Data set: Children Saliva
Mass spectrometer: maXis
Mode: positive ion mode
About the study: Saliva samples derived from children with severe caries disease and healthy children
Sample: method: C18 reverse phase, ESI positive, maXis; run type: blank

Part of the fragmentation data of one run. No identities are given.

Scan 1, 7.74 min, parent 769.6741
m/z (Th) | int
:--- | :---
113.0686 | 6
164.9803 | 6
179.0013 | 30
184.0719 | 11
194.9959 | 14
196.9773 | 7
197.9721 | 10
198.0154 | 7
199.0107 | 7
210.9952 | 6
211.9932 | 11
213.0054 | 18
227.9888 | 8
229.0005 | 14
233.0000 | 6
233.0478 | 14
236.0233 | 7
248.0193 | 7
252.0188 | 7
254.2509 | 5
279.0437 | 5
325.0735 | 6
342.3066 | 6
380.2259 | 7
436.2802 | 12
441.2022 | 7
449.2986 | 7
469.2798 | 6
482.1787 | 7
495.4232 | 8
579.5106 | 6
601.3938 | 6
603.4912 | 8
625.2562 | 5
748.5767 | 6
769.6712 | 100

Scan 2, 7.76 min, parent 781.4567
m/z (Th) | int
:--- | :---
127.0914 | 37
164.9875 | 35
179.0043 | 35
184.0752 | 53
192.9760 | 23
194.9944 | 25
196.9707 | 31
228.9957 | 16
232.9995 | 21
235.9217 | 19
239.0279 | 16
257.9799 | 22
310.9834 | 20
343.2987 | 16
372.0491 | 20
391.0796 | 16
434.3218 | 18
486.1203 | 21
519.7476 | 19
538.2269 | 16
594.4002 | 17
601.5034 | 69
602.4823 | 53
603.4856 | 42
632.4913 | 17
693.9842 | 17
695.3419 | 36
696.3553 | 51
697.3542 | 24
736.0281 | 16
765.4275 | 100
766.4225 | 43
767.4227 | 26
767.6267 | 21
778.5536 | 21
781.4607 | 48

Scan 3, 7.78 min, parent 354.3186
m/z (Th) | int
:--- | :---
135.1187 | 17
140.0002 | 21
147.0919 | 20
155.1431 | 19
263.2346 | 14
276.0976 | 19
287.2622 | 14
295.2791 | 13
331.3013 | 100
332.2474 | 4
333.3047 | 15
335.3027 | 22
352.3202 | 10
352.3626 | 26

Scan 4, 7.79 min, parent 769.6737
m/z (Th) | int
:--- | :---
164.9798 | 10
179.0026 | 27
180.9810 | 6
182.9957 | 5
184.0727 | 5
194.9829 | 6
197.9948 | 7
199.0008 | 6
213.0057 | 12
239.0026 | 9
254.9654 | 5
257.2444 | 4
267.0896 | 8
268.0936 | 6
268.9719 | 4
281.1007 | 9
294.0953 | 4
319.0251 | 5
323.0912 | 5
342.3052 | 6
394.7338 | 4
425.2008 | 5
435.2863 | 9
445.2565 | 4
457.3046 | 5
494.2623 | 6
495.2797 | 4
510.3035 | 4
604.4958 | 8
609.4992 | 4
664.5513 | 5
700.4719 | 5
737.4611 | 6
757.6049 | 5
765.4870 | 5
769.6746 | 100

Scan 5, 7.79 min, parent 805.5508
m/z (Th) | int
:--- | :---
163.1397 | 9
177.1312 | 8
184.0743 | 100
253.9927 | 10
265.0078 | 8
284.9559 | 16
285.9494 | 20
298.9657 | 12
312.9601 | 10
314.9760 | 8
316.1707 | 8
316.9802 | 18
329.1916 | 8
341.1024 | 10
369.0514 | 15
370.0643 | 11
384.0393 | 8
402.0282 | 8
406.1395 | 9
407.1822 | 9
455.1542 | 9
471.1550 | 8
510.2888 | 8
546.9867 | 8
555.2410 | 8
556.2355 | 12
579.5419 | 8
639.3494 | 8
737.4528 | 9
747.5836 | 8
770.6847 | 10
785.6634 | 11
802.6824 | 15
803.5558 | 12
803.6725 | 25
805.5391 | 38

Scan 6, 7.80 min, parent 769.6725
m/z (Th) | int
:--- | :---
164.9838 | 8
165.9856 | 6
178.9662 | 5
178.9998 | 21
194.9953 | 11
195.9953 | 9
196.9779 | 6
197.0166 | 15
210.9900 | 6
212.0014 | 5
213.0081 | 9
224.0903 | 5
224.9945 | 5
229.0047 | 9
247.0104 | 5
252.0188 | 6
259.1082 | 5
267.0851 | 5
341.1078 | 5
341.3144 | 7
427.3438 | 5
435.2811 | 8
464.3468 | 5
510.2967 | 6
521.3661 | 4
527.1578 | 4
584.3697 | 6
603.4709 | 5
603.5247 | 6
604.4565 | 5
605.4834 | 5
725.9171 | 6
733.5397 | 6
766.7371 | 6
767.8053 | 7
769.6755 | 100

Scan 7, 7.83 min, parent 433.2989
m/z (Th) | int
:--- | :---
119.9829 | 17
124.0355 | 6
137.0097 | 9
174.9848 | 10
179.0010 | 42
182.9957 | 11
184.0709 | 8
196.9731 | 8
198.9943 | 8
208.0546 | 4
210.9916 | 10
213.0076 | 15
214.1119 | 15
214.9921 | 13
216.9900 | 10
223.0168 | 10
225.1021 | 10
228.9960 | 8
257.9556 | 7
260.0593 | 11
264.2709 | 11
267.0910 | 7
280.8772 | 11
283.9695 | 8
299.0963 | 8
312.3087 | 9
339.3768 | 8
344.0877 | 10
369.2016 | 3
392.2809 | 4
402.2906 | 6
412.1400 | 8
419.2593 | 18
430.3217 | 8
431.2051 | 13
433.3031 | 100

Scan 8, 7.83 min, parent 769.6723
m/z (Th) | int
:--- | :---
178.9991 | 21
179.9968 | 6
180.9810 | 5
184.0758 | 7
192.9846 | 5
194.9969 | 14
195.9928 | 4
213.0022 | 5
213.9869 | 4
214.9860 | 6
228.9982 | 25
242.9991 | 6
249.0794 | 5
264.2735 | 5
267.0825 | 9
270.0903 | 6
297.0947 | 5
297.9016 | 4
308.1176 | 5
310.3088 | 4
339.1175 | 5
341.0979 | 5
355.2210 | 7
425.3645 | 5
432.3666 | 6
435.2807 | 11
436.2818 | 6
438.2873 | 5
447.2814 | 5
449.2980 | 5
520.3853 | 5
597.4162 | 8
604.4830 | 5
751.5824 | 4
767.7845 | 4
769.6739 | 100

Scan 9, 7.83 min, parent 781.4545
m/z (Th) | int
:--- | :---
129.1063 | 32
147.1189 | 98
179.0017 | 71
184.0750 | 33
194.9958 | 43
214.9911 | 65
229.0074 | 38
230.0140 | 21
239.0167 | 26
253.0155 | 22
263.0810 | 22
297.0555 | 22
433.2963 | 37
469.1181 | 36
471.1033 | 29
509.4445 | 21
529.3578 | 27
533.3878 | 39
556.3997 | 21
596.5282 | 26
601.4816 | 100
602.4896 | 40
603.4692 | 22
604.4839 | 35
693.9908 | 54
694.9949 | 27
695.3528 | 66
696.3347 | 44
697.3602 | 34
697.9567 | 26
736.0424 | 31
739.4760 | 21
745.5905 | 23
763.6103 | 26
765.4211 | 84
766.4232 | 67

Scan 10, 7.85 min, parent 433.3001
m/z (Th) | int
:--- | :---
161.1519 | 29
162.9692 | 18
172.0240 | 17
179.0012 | 45
180.0023 | 13
180.9968 | 25
184.0734 | 34
194.9953 | 59
196.9905 | 13
197.0112 | 29
198.9704 | 21
210.9947 | 16
213.0053 | 15
214.9908 | 29
218.9904 | 16
229.0007 | 53
230.0419 | 22
237.0251 | 12
241.1655 | 15
247.0143 | 15
256.1234 | 16
265.0825 | 14
267.0847 | 25
269.0887 | 16
281.1000 | 23
330.7864 | 9
347.0666 | 16
347.1050 | 12
379.7602 | 8
392.9736 | 11
393.2974 | 22
408.3149 | 14
411.1921 | 11
430.3736 | 18
431.3083 | 48
433.3015 | 100

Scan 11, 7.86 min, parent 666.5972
m/z (Th) | int
:--- | :---
118.9959 | 4
121.0138 | 16
137.0093 | 11
153.0020 | 8
155.0158 | 3
171.0132 | 15
178.0389 | 3
184.0713 | 7
194.9921 | 3
277.0021 | 3
282.2815 | 3
312.9661 | 4
325.0383 | 3
363.2581 | 4
365.3297 | 3
374.2993 | 4
391.3092 | 23
392.3084 | 10
410.3224 | 3
529.3513 | 4
625.5765 | 8
629.5226 | 4
643.3393 | 4
643.5847 | 100
644.5941 | 45
644.8361 | 3
645.5792 | 12
646.5960 | 5
663.2943 | 4

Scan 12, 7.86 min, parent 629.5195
m/z (Th) | int
:--- | :---
99.1155 | 15
122.0069 | 11
178.9988 | 26
180.9861 | 28
181.9813 | 17
194.9952 | 35
196.9777 | 25
198.0175 | 12
213.0144 | 20
220.0275 | 20
229.0021 | 31
247.0091 | 16
249.0700 | 11
264.0955 | 10
267.0877 | 24
270.0455 | 11
274.9987 | 14
279.0964 | 10
281.0779 | 11
283.2792 | 11
327.2328 | 10
462.3259 | 12
507.7811 | 12
511.4878 | 11
515.3367 | 10
527.3400 | 11
567.6025 | 11
589.2491 | 15
613.4520 | 34
614.4483 | 15
614.4905 | 11
617.5936 | 15
621.7781 | 11
626.5375 | 11
627.6050 | 13
629.5179 | 100

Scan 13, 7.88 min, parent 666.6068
m/z (Th) | int
:--- | :---
117.0614 | 5
121.0120 | 19
124.9929 | 6
137.0091 | 27
139.0195 | 5
153.0021 | 8
155.0022 | 5
156.0196 | 4
171.0121 | 4
172.0112 | 4
253.8937 | 6
264.2678 | 4
271.0027 | 4
282.1138 | 4
325.9404 | 4
373.2924 | 7
380.6751 | 4
389.3055 | 3
391.3046 | 28
392.3041 | 8
393.3048 | 6
430.3325 | 4
535.3286 | 3
547.4490 | 5
555.9303 | 3
643.5856 | 100
643.7940 | 4
644.5926 | 57
645.5854 | 10
645.6978 | 3
652.6220 | 3

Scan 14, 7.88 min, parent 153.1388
m/z (Th) | int
:--- | :---
152.0864 | 23
152.1158 | 7
153.0823 | 14
153.1069 | 9
153.1384 | 100
153.1619 | 8

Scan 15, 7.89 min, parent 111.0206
m/z (Th) | int
:--- | :---
89.0012 | 63
100.9476 | 45
106.0078 | 29
111.0187 | 100

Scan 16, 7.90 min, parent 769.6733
m/z (Th) | int
:--- | :---
165.9842 | 3
179.0013 | 14
180.0069 | 5
184.0790 | 4
196.9704 | 6
198.9916 | 5
206.0107 | 3
213.0060 | 6
214.9880 | 3
215.0716 | 4
219.0336 | 4
220.0273 | 6
240.1598 | 3
247.0152 | 5
248.0174 | 4
251.0745 | 3
253.9844 | 8
264.2648 | 5
267.0814 | 3
269.0887 | 3
276.9714 | 3
310.3037 | 5
311.3096 | 3
435.2830 | 7
438.2892 | 3
449.2830 | 5
500.3391 | 3
509.2977 | 5
603.4885 | 4
604.4965 | 7
659.4684 | 4
703.4453 | 3
711.6548 | 3
766.5522 | 4
767.5767 | 5
769.6747 | 100

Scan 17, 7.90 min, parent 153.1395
m/z (Th) | int
:--- | :---
94.0615 | 8
107.0621 | 6
109.0632 | 7
136.1058 | 7
153.1396 | 100

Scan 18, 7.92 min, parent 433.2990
m/z (Th) | int
:--- | :---
118.9648 | 9
164.9803 | 21
171.0132 | 8
172.9800 | 8
179.0022 | 9
180.9855 | 9
187.0465 | 7
197.0051 | 5
197.9818 | 6
206.0220 | 10
210.9836 | 6
213.0064 | 5
223.1521 | 5
226.9404 | 5
228.9997 | 13
239.2402 | 8
249.0015 | 6
251.9986 | 5
254.1347 | 7
267.0892 | 6
269.1215 | 6
325.1210 | 6
348.8936 | 5
349.1723 | 6
372.1927 | 9
373.0939 | 7
373.2016 | 7
379.9236 | 9
398.2344 | 5
403.3326 | 9
410.7410 | 9
415.7923 | 7
417.3652 | 8
419.7600 | 9
431.3148 | 8
433.2942 | 100

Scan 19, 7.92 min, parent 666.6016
m/z (Th) | int
:--- | :---
121.0132 | 15
122.0124 | 8
137.0060 | 5
153.0078 | 4
155.0204 | 7
162.0418 | 4
171.0158 | 6
173.0752 | 4
178.0405 | 5
207.0830 | 4
264.0956 | 4
264.2666 | 5
282.2805 | 3
289.2043 | 4
337.0932 | 3
374.3434 | 3
391.2994 | 7
392.3041 | 9
414.3204 | 4
415.0887 | 3
415.3221 | 5
623.5054 | 4
625.5730 | 7
626.5873 | 4
630.5098 | 3
643.5864 | 100
643.8018 | 4
644.5941 | 71
645.5887 | 21

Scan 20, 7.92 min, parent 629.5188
m/z (Th) | int
:--- | :---
121.0149 | 5
123.0128 | 6
147.1165 | 8
164.9854 | 17
176.9896 | 5
179.0031 | 23
179.9990 | 5
180.9735 | 6
184.0717 | 9
194.9951 | 9
195.9877 | 7
196.9679 | 5
197.9729 | 6
198.9788 | 5
207.0310 | 5
209.0136 | 6
210.9929 | 6
213.0073 | 21
214.9877 | 6
223.0240 | 5
230.9855 | 6
249.0772 | 11
265.0765 | 7
279.0888 | 5
281.1097 | 8
283.0831 | 8
284.0818 | 7
369.1744 | 7
399.2602 | 9
532.4417 | 9
555.3849 | 7
582.5585 | 6
613.4447 | 19
613.5189 | 5
627.6488 | 7
629.5174 | 100

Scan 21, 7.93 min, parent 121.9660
m/z (Th) | int
:--- | :---
103.9583 | 12
121.9662 | 100

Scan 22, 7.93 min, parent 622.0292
m/z (Th) | int
:--- | :---
153.0070 | 6
171.0179 | 8
180.9954 | 13
184.1368 | 5
227.9358 | 5
229.1411 | 8
245.9335 | 8
265.9368 | 5
267.9404 | 8
270.9914 | 4
282.1160 | 4
284.1031 | 5
287.9538 | 7
289.9444 | 6
292.9258 | 5
302.1138 | 5
309.9543 | 5
331.9490 | 5
332.9561 | 5
341.3048 | 7
349.9530 | 5
365.3481 | 5
369.2037 | 5
391.3032 | 4
415.9717 | 5
430.2805 | 5
432.0817 | 5
478.0002 | 8
494.0049 | 5
540.0238 | 15
558.0137 | 8
566.2194 | 5
602.4412 | 7
604.5019 | 7
620.4739 | 6
622.0294 | 100

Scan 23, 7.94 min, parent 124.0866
m/z (Th) | int
:--- | :---
115.9636 | 2
124.0875 | 100

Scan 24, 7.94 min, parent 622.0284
m/z (Th) | int
:--- | :---
127.0722 | 5
153.0029 | 4
184.0696 | 4
207.9549 | 4
227.9214 | 9
266.9254 | 4
269.9457 | 4
285.2883 | 4
286.1097 | 4
287.9423 | 4
292.9801 | 5
296.9280 | 4
313.0054 | 4
331.9525 | 3
349.2240 | 5
352.9465 | 4
354.9432 | 4
367.1939 | 4
371.2537 | 4
391.9757 | 4
393.9724 | 10
413.9753 | 5
414.9630 | 5
455.9784 | 10
476.0818 | 4
537.7968 | 6
558.0187 | 6
580.4581 | 5
581.8867 | 4
599.3793 | 4
604.4741 | 4
605.3217 | 4
618.5943 | 4
620.3466 | 5
620.4327 | 5
622.0308 | 100

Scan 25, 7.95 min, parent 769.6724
m/z (Th) | int
:--- | :---
163.1509 | 5
164.9831 | 7
165.9828 | 3
179.0029 | 26
180.9805 | 13
181.9817 | 3
189.1127 | 4
195.0011 | 20
197.0140 | 14
198.0056 | 4
207.0432 | 4
213.0078 | 4
214.9823 | 5
223.0241 | 4
229.0027 | 11
230.9956 | 4
231.0221 | 3
238.0034 | 4
242.9738 | 3
249.0758 | 3
267.0874 | 5
270.0875 | 4
281.1049 | 9
283.0762 | 4
284.0897 | 3
286.9802 | 3
312.9887 | 4
351.2127 | 4
369.1416 | 5
434.2955 | 5
602.4760 | 4
604.4993 | 5
747.6073 | 9
751.5999 | 3
767.5904 | 4
769.6710 | 100

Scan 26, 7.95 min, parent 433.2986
m/z (Th) | int
:--- | :---
122.0451 | 7
155.1850 | 9
178.9985 | 27
180.0030 | 26
184.0699 | 18
195.0210 | 10
195.9915 | 9
196.9799 | 7
197.9728 | 6
199.0092 | 6
210.9890 | 20
212.9827 | 10
213.0080 | 13
214.9811 | 18
218.1615 | 7
220.9355 | 7
229.0016 | 16
237.0211 | 6
263.0918 | 10
267.0937 | 33
279.0847 | 6
281.0784 | 9
281.1276 | 7
290.0985 | 6
347.1859 | 7
362.1662 | 6
370.3000 | 7
379.7788 | 20
392.0449 | 9
408.2880 | 11
409.0565 | 6
420.7701 | 14
423.7068 | 8
426.2993 | 11
431.3606 | 10
433.2966 | 100

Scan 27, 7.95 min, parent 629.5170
m/z (Th) | int
:--- | :---
95.0866 | 15
138.9877 | 11
147.0896 | 13
164.9905 | 11
178.9662 | 11
179.0029 | 58
180.0056 | 12
191.0025 | 23
194.9958 | 14
199.9895 | 25
212.9742 | 13
213.0082 | 26
214.0067 | 27
215.9879 | 23
219.0272 | 11
225.0589 | 15
229.0025 | 48
254.0158 | 13
263.0990 | 14
265.0705 | 10
266.9923 | 17
281.1107 | 16
283.0837 | 13
284.0889 | 12
285.0211 | 17
299.0746 | 13
309.1317 | 15
355.0824 | 14
356.0841 | 15
373.0926 | 29
405.7274 | 13
429.0915 | 17
613.4587 | 41
614.4554 | 24
627.4522 | 11
629.5175 | 100

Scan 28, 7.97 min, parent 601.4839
m/z (Th) | int
:--- | :---
121.0978 | 4
153.0011 | 4
165.9856 | 8
178.9996 | 27
179.9966 | 10
180.9777 | 4
183.0157 | 5
184.0047 | 4
194.9970 | 23
195.9980 | 4
197.0128 | 12
199.0082 | 9
200.0107 | 3
210.9903 | 3
211.0093 | 4
213.0078 | 7
214.9821 | 8
220.0272 | 6
229.0000 | 13
230.0034 | 5
231.0035 | 7
236.0312 | 5
237.0468 | 4
237.9962 | 3
247.0146 | 4
249.0777 | 9
267.0888 | 12
268.8905 | 3
281.1038 | 6
284.1161 | 4
299.0881 | 4
315.0999 | 5
341.1047 | 3
349.2068 | 3
497.3587 | 4
601.4829 | 100

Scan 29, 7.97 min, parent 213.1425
m/z (Th) | int
:--- | :---
145.0419 | 13
171.0372 | 17
172.1023 | 13
195.1372 | 31
195.1818 | 18
196.1306 | 12
197.1239 | 13
213.1415 | 100

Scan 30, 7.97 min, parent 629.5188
m/z (Th) | int
:--- | :---
164.9883 | 7
178.9998 | 11
179.9995 | 6
181.0025 | 5
194.9973 | 5
197.0126 | 8
207.0319 | 11
213.0116 | 7
214.0045 | 7
214.9922 | 5
223.0593 | 27
225.0430 | 9
225.0618 | 6
228.9980 | 6
252.9992 | 5
266.9932 | 8
269.2477 | 4
281.0486 | 5
283.0935 | 5
285.0095 | 9
287.0133 | 8
299.0635 | 20
341.0185 | 13
355.0684 | 38
356.0718 | 15
357.0858 | 7
371.1006 | 35
371.2813 | 4
372.1033 | 24
373.1048 | 11
374.0953 | 5
429.0889 | 9
445.1287 | 5
613.4592 | 14
614.4551 | 5
629.5183 | 100

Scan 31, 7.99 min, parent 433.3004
m/z (Th) | int
:--- | :---
121.9752 | 5
137.0927 | 9
139.0001 | 3
140.9940 | 8
160.9931 | 8
164.9848 | 13
173.0094 | 9
179.0009 | 20
184.0576 | 10
186.0348 | 9
194.9968 | 8
200.9279 | 2
212.9861 | 8
213.0078 | 6
214.9819 | 8
229.0017 | 16
230.9778 | 5
249.0858 | 13
250.0763 | 5
250.1737 | 8
262.1214 | 8
263.0159 | 4
269.0844 | 5
278.2513 | 8
281.1090 | 5
282.1086 | 9
283.0970 | 7
297.0949 | 4
300.0427 | 4
367.1816 | 6
380.2904 | 10
391.2841 | 15
431.2849 | 4
431.3301 | 8
433.3015 | 100

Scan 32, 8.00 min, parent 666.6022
m/z (Th) | int
:--- | :---
123.0109 | 4
137.0111 | 14
138.0041 | 5
153.0017 | 6
156.9880 | 4
171.0119 | 10
172.0212 | 4
210.9892 | 4
212.0442 | 4
228.9937 | 3
239.9020 | 3
284.1111 | 4
358.8985 | 3
368.3906 | 3
373.2986 | 5
391.3031 | 41
391.3409 | 4
392.3024 | 8
551.8150 | 4
581.9812 | 3
591.6055 | 3
594.0227 | 3
606.3057 | 3
626.5887 | 5
627.5897 | 3
629.5228 | 5
631.5190 | 3
632.8011 | 5
643.5074 | 4
643.5902 | 100
644.5881 | 52
645.5881 | 16
646.5896 | 6
647.5082 | 3
663.7761 | 3
666.6099 | 6

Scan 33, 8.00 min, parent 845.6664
m/z (Th) | int
:--- | :---
184.0736 | 100
185.0799 | 9
206.0576 | 3
240.9447 | 3
248.1244 | 4
492.2664 | 3
805.5396 | 5
807.9979 | 12
842.5497 | 4
842.6542 | 4
842.8715 | 5
843.6658 | 8

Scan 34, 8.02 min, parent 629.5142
m/z (Th) | int
:--- | :---
110.1105 | 7
121.0250 | 6
127.0740 | 6
137.0074 | 7
164.9813 | 12
167.0534 | 6
179.0024 | 28
180.0005 | 8
180.9785 | 11
181.9794 | 9
194.9980 | 15
197.0167 | 6
198.9885 | 7
210.9825 | 8
213.0042 | 15
220.0281 | 5
223.0682 | 8
223.0995 | 5
225.0410 | 6
229.0018 | 29
231.2077 | 5
247.0095 | 10
263.0955 | 7
279.0844 | 6
281.1010 | 11
282.0994 | 6
283.0873 | 11
299.0637 | 7
299.1121 | 6
355.0689 | 16
371.0992 | 19
392.3046 | 9
469.3477 | 7
613.4588 | 15
614.4514 | 7
629.5121 | 100

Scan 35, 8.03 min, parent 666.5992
m/z (Th) | int
:--- | :---
121.0133 | 20
122.0158 | 4
137.0097 | 9
153.0032 | 9
171.0079 | 5
228.9820 | 3
391.3084 | 21
392.3052 | 6
393.3056 | 3
583.6009 | 3
625.5800 | 7
630.5152 | 5
643.5110 | 5
643.5872 | 100
644.5891 | 62
645.5928 | 22
663.4377 | 4

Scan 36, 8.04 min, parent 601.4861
m/z (Th) | int
:--- | :---
164.9842 | 8
166.0131 | 3
178.9577 | 3
179.0018 | 33
180.0061 | 3
180.9845 | 9
183.0088 | 3
194.9960 | 12
196.9745 | 4
197.0105 | 9
197.9738 | 3
198.0128 | 6
198.9677 | 3
199.0068 | 5
210.9928 | 8
213.0052 | 6
214.9892 | 6
229.0026 | 13
230.0080 | 5
230.9995 | 4
231.0199 | 5
232.9937 | 7
236.0268 | 6
247.0152 | 3
267.0916 | 5
281.1062 | 6
283.0853 | 5
297.0898 | 4
298.1092 | 3
309.1114 | 4
361.1407 | 3
437.2984 | 3
519.2450 | 3
598.5105 | 4
599.4029 | 5
601.4814 | 100

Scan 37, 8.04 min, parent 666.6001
m/z (Th) | int
:--- | :---
121.0127 | 11
153.0015 | 14
154.0050 | 5
155.0135 | 4
171.0128 | 15
194.0300 | 3
282.2834 | 4
373.2916 | 4
391.3024 | 14
392.3056 | 10
643.5876 | 100
644.5917 | 48
645.5876 | 19
647.6296 | 4
666.6028 | 6

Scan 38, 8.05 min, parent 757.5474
m/z (Th) | int
:--- | :---
95.0822 | 15
184.0730 | 43
221.1328 | 15
238.9700 | 43
239.0054 | 90
240.0019 | 25
241.0075 | 17
252.9898 | 29
253.9819 | 19
254.9958 | 16
256.2710 | 20
256.9816 | 45
257.0113 | 34
257.9808 | 21
262.8742 | 17
268.9782 | 35
269.9794 | 23
270.9930 | 55
271.9879 | 27
323.1001 | 24
339.0905 | 45
341.0636 | 15
341.1053 | 15
355.0869 | 15
423.1884 | 36
441.2241 | 15
509.2958 | 61
533.3942 | 33
591.3754 | 21
593.3818 | 15
677.4865 | 67
680.4825 | 16
741.5103 | 24
744.5323 | 21
755.5100 | 19
757.5379 | 100

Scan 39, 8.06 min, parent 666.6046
m/z (Th) | int
:--- | :---
114.0885 | 6
119.0010 | 6
121.0124 | 25
124.0111 | 5
137.0052 | 8
139.0175 | 6
153.0029 | 9
156.0244 | 5
157.1182 | 4
171.0137 | 15
178.9951 | 4
195.0344 | 6
207.0844 | 4
266.0835 | 4
313.1446 | 4
316.2810 | 6
330.9413 | 4
358.8937 | 4
373.2930 | 9
383.0858 | 4
389.2669 | 4
389.2866 | 4
391.3053 | 34
392.3137 | 18
393.2960 | 4
414.3258 | 4
442.7838 | 5
622.0400 | 4
627.6111 | 4
629.5181 | 5
643.5891 | 100
644.5942 | 68
644.9933 | 5
645.5825 | 14
646.5969 | 4
664.9854 | 4

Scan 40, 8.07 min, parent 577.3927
m/z (Th) | int
:--- | :---
113.0924 | 18
157.0859 | 19
184.0739 | 33
211.0227 | 18
212.9713 | 27
224.9873 | 100
225.9595 | 21
225.9853 | 20
237.9912 | 27
238.9622 | 28
239.0065 | 73
241.0006 | 44
242.9816 | 26
254.9660 | 20
256.9845 | 27
280.0257 | 19
293.0660 | 21
310.0786 | 17
313.1440 | 19
323.0662 | 24
325.0819 | 21
327.0735 | 26
342.1065 | 19
350.1063 | 18
409.1774 | 38
425.2027 | 28
451.7086 | 25
452.7915 | 21
493.2760 | 36
495.2768 | 30
509.2928 | 80
510.2915 | 27
535.2777 | 21
575.2939 | 21
575.5165 | 24
577.3964 | 51
